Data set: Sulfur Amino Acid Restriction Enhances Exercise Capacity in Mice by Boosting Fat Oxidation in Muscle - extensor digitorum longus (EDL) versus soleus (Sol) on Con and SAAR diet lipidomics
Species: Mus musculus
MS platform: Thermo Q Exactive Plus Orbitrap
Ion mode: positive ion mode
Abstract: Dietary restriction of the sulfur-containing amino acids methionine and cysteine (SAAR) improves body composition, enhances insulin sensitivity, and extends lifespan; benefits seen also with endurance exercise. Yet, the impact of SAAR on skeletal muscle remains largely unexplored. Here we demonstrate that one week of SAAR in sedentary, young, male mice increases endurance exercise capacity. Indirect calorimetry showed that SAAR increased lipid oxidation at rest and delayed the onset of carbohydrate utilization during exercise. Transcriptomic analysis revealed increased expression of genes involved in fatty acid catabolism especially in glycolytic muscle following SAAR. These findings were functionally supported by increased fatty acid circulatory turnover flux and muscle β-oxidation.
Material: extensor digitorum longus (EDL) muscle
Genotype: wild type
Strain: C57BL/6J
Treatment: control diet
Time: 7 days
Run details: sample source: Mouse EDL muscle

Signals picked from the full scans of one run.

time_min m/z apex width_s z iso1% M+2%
14.93 624.417 9.8e5 10 1 45 -
14.93 793.263 9.3e5 10 1 52 16
14.93 680.479 4.9e5 11 1 43 -
14.93 652.511 4.8e5 7 1 53 -
14.93 708.510 4.5e5 8 1 61 -
14.93 925.655 3.9e5 10 1 66 -
14.96 439.251 7.8e5 11 - - -
14.96 694.495 7.3e5 10 1 54 -
14.96 475.378 5.0e5 15 1 30 -
14.96 651.496 4.3e5 7 - - -
14.96 639.374 4.0e5 10 1 42 -
14.98 625.576 6.5e5 12 1 55 -
14.98 748.593 5.5e5 11 1 59 -
14.98 800.556 3.4e5 15 1 47 -
14.98 792.838 3.3e5 11 - - -
15.00 795.606 1.2e6 21 - - -
15.00 627.534 7.1e5 11 1 37 -
15.00 676.527 7.0e5 14 1 51 -
15.00 885.668 3.4e5 11 1 45 -
15.00 652.518 3.3e5 12 - - -
15.00 603.534 3.2e5 14 1 55 -
15.03 868.584 6.0e5 12 1 55 -
15.03 738.543 4.5e5 12 1 53 -
15.03 545.456 4.3e5 11 1 53 -
15.05 540.462 2.0e6 8 1 37 7
15.05 584.561 7.4e5 10 1 34 -
15.07 772.630 2.8e6 11 1 47 11
15.07 796.620 2.4e6 10 1 50 -
15.07 802.597 1.4e6 10 1 58 14
15.07 960.749 1.1e6 12 1 67 -
15.07 630.509 9.1e5 10 1 41 -
15.07 790.537 8.7e5 14 1 40 -
15.07 754.619 6.4e5 11 1 53 16
15.07 822.599 4.0e5 17 1 51 -
15.07 550.217 3.6e5 8 - - -
15.10 552.535 1.8e6 10 1 39 -
15.10 534.524 1.0e6 10 1 42 -
15.10 785.589 6.3e5 14 - - -
15.10 791.344 5.7e5 8 1 24 -
15.10 732.590 3.8e5 10 1 43 -
15.10 870.596 3.3e5 11 1 75 -
15.10 910.733 3.2e5 12 1 54 -
15.12 647.458 1.3e6 8 1 39 -
15.12 479.409 9.0e5 10 1 40 -
15.12 732.554 8.1e5 18 - - -
15.12 653.551 3.4e5 11 - - -
15.14 794.602 2.0e6 18 - - -
15.14 582.509 1.9e6 15 1 40 10
15.14 770.605 1.8e6 17 1 45 -
15.14 797.578 1.1e6 10 1 17 -
15.14 724.525 7.1e5 11 1 46 -
15.14 510.394 6.3e5 8 1 29 -
15.14 764.523 4.3e5 18 1 54 -
15.14 561.524 4.1e5 8 - - -
15.14 636.640 3.5e5 10 1 46 -
15.17 662.571 1.9e6 8 1 35 -
15.17 764.559 1.7e6 10 1 49 -
15.17 636.556 1.2e6 10 1 49 -
15.17 858.597 1.0e6 11 1 55 -
15.17 704.560 6.6e5 7 1 67 -
15.17 817.553 5.1e5 10 - - -
15.17 561.451 3.5e5 11 1 30 -
15.17 507.404 3.1e5 8 - - -
15.19 659.478 1.5e6 11 1 45 10
15.19 650.571 1.2e6 10 1 51 -
15.19 580.493 1.1e6 10 1 35 -
15.19 585.449 4.0e5 10 1 40 -
15.21 789.324 5.4e5 11 1 46 -
15.21 826.572 4.3e5 10 1 49 -
15.21 427.393 3.5e5 14 1 39 -
15.21 592.602 3.2e5 11 - - -
15.23 445.367 1.0e6 11 1 28 -
15.23 844.584 7.1e5 10 1 56 -
15.23 846.668 5.5e5 12 1 57 -
15.23 686.212 3.2e5 14 - - -
15.23 905.732 3.1e5 15 1 73 -
15.26 761.653 2.2e6 11 1 50 12
15.26 720.553 2.0e6 8 1 44 -
15.28 756.635 2.0e6 11 1 44 12
15.28 754.574 8.9e5 6 - - -
15.28 833.650 7.3e5 8 1 51 -
15.28 805.678 6.7e5 12 1 64 -
15.28 828.550 5.5e5 17 1 60 -
15.28 787.903 4.5e5 10 - - -
15.28 495.404 4.4e5 10 1 43 -
15.28 536.467 4.3e5 8 - - -
15.28 798.644 4.3e5 10 1 47 -
15.28 702.235 3.9e5 11 - - -
15.28 798.626 3.3e5 22 - - -
15.30 656.524 1.9e6 11 1 43 13
15.30 851.634 9.8e5 11 1 30 -
15.30 692.691 8.4e5 12 1 39 -
15.30 617.431 5.7e5 8 1 40 -
15.33 893.674 7.0e5 12 1 71 -
15.33 559.425 4.7e5 11 1 35 -
15.33 780.571 4.2e5 8 - - -
15.33 510.524 4.0e5 25 1 32 -
15.35 405.372 9.9e5 11 1 37 -
15.35 635.539 6.0e5 11 1 45 -
15.35 742.610 4.6e5 10 1 66 -
